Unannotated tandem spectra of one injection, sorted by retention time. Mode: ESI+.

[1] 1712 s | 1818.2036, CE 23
1809.0662   89; 1723.4640   100; 1657.6328   78; 1200.2391   95; 970.2231   67; 488.5974   82; 366.8996   73

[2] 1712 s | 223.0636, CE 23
223.0634   100; 158.8425   12; 127.8406   10; 76.0610   11

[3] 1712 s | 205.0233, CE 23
205.0233   100; 118.1506   7; 88.9781   20; 46.0004   7

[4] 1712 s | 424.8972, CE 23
350.3274   100; 304.9876   87; 154.8244   78; 93.9971   82; 52.9569   85

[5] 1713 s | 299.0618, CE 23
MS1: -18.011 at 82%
299.0620   100; 281.0516   38; 180.8867   42; 115.8444   38

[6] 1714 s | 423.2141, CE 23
423.2138   100; 420.9247   11; 355.4270   12; 219.0275   14; 217.0422   13; 79.8681   13

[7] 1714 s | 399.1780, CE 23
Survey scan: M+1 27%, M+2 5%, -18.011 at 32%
399.1777   100; 389.2614   2; 311.8447   2; 309.7098   2; 201.0858   2; 168.1597   2; 120.0120   2

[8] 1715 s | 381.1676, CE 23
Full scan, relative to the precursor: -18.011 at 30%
381.1671   100; 202.0658   9; 114.8731   6; 99.1091   5

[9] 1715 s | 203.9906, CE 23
203.9906   100; 132.1251   15; 129.1364   12; 91.0795   12; 88.9781   11; 71.1018   10; 49.0585   11

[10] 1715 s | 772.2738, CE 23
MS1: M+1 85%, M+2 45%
752.8828   74; 596.0505   65; 323.1006   68; 295.1022   85; 248.8006   62; 169.1209   63; 107.9666   100; 94.8684   73; 80.9477   80

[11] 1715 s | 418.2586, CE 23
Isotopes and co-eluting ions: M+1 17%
189.4844   80; 183.5810   93; 93.6847   100; 85.3852   80; 78.5002   77; 75.4282   77; 53.6477   83; 51.2973   90

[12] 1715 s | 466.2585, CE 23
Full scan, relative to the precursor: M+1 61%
459.6878   100; 456.3410   88; 438.7962   80; 436.9515   89; 268.2558   80

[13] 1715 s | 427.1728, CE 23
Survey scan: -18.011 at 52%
427.1722   100; 276.1762   16; 93.1218   13; 65.0663   12

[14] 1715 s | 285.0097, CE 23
171.9779   94; 69.0579   100; 64.0757   96

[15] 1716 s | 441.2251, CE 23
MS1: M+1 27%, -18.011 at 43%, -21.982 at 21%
441.2243   100; 422.3122   4; 291.0264   4; 272.8157   4; 218.1472   4; 194.0547   4; 78.0684   4

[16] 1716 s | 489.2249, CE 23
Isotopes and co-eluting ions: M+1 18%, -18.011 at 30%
489.2251   100; 456.3701   9; 367.1011   11; 314.7449   9; 185.0508   9

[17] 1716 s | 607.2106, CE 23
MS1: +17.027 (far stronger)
516.0507   70; 497.8574   61; 412.8802   61; 365.9483   58; 279.8086   58; 242.7405   50; 240.8743   60; 202.0888   100; 109.8587   56

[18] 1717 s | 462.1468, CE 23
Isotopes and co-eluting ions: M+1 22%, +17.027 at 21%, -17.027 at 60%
386.0306   100; 380.3661   95; 286.1085   86; 131.0011   88

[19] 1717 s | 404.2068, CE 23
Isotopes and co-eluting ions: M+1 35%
390.3524   98; 386.4460   89; 250.1651   90; 188.0226   100; 106.0699   91; 96.9505   93; 55.9181   88

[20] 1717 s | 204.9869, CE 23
204.9871   100; 133.0431   11; 88.9781   25

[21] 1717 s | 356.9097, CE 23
269.3232   98; 151.0373   92; 133.1769   97; 115.9737   85; 64.9731   100

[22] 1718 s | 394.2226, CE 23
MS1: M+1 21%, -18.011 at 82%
274.6307   96; 203.0704   81; 155.4857   100; 114.3511   91; 110.7687   89; 82.3338   82; 79.6440   80; 72.9171   86

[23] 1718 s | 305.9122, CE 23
158.1073   99; 103.3884   88; 100.0125   84; 99.6770   92; 82.2558   75; 70.3437   82; 55.8424   73; 55.3392   77; 51.6542   75; 50.1570   100

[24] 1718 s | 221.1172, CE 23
221.1172   100; 215.9397   8; 190.9741   7; 160.8325   7; 96.8818   7; 90.9768   31; 80.0955   8

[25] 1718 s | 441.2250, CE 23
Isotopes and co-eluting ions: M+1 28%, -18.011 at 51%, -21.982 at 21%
334.7493   90; 241.7002   100; 143.2830   80; 120.8648   87; 106.0646   77; 99.4649   79; 98.1715   81; 82.6657   80; 72.3206   95

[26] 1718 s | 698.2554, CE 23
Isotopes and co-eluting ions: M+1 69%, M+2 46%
663.2572   35; 399.1177   31; 369.1207   84; 295.1029   100; 239.0949   52; 221.0844   83; 204.9385   29; 155.1694   36; 128.0681   32; 103.9121   37; 98.1153   31; 97.9267   29; 79.9706   30

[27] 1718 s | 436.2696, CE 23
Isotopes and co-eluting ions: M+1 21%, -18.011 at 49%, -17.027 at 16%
378.5818   89; 238.8335   91; 138.4346   84; 126.7826   92; 92.0718   96; 77.9551   100; 63.4371   87; 52.5394   100

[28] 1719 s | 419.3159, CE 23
341.0908   94; 143.0825   96; 118.9883   100; 65.0192   97

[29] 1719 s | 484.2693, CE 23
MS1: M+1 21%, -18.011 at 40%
484.2744   100; 418.3172   94; 136.9915   88; 67.0776   88; 52.9068   78

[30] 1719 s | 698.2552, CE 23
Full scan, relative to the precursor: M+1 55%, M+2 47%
583.1819   69; 247.2252   71; 237.9131   78; 227.8713   70; 227.1391   88; 151.8317   68; 127.0125   62; 123.0991   66; 113.1429   60; 88.9783   100; 87.0690   77

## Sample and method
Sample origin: Homo sapiens
Instrument: Thermo Orbitrap Exploris 240
Sample: treatment: mock infection; strain: HFF-hTERT fibroblasts; material: cultured fibroblast cells; time: 24 hours post infection; infection status: Uninfected
Project: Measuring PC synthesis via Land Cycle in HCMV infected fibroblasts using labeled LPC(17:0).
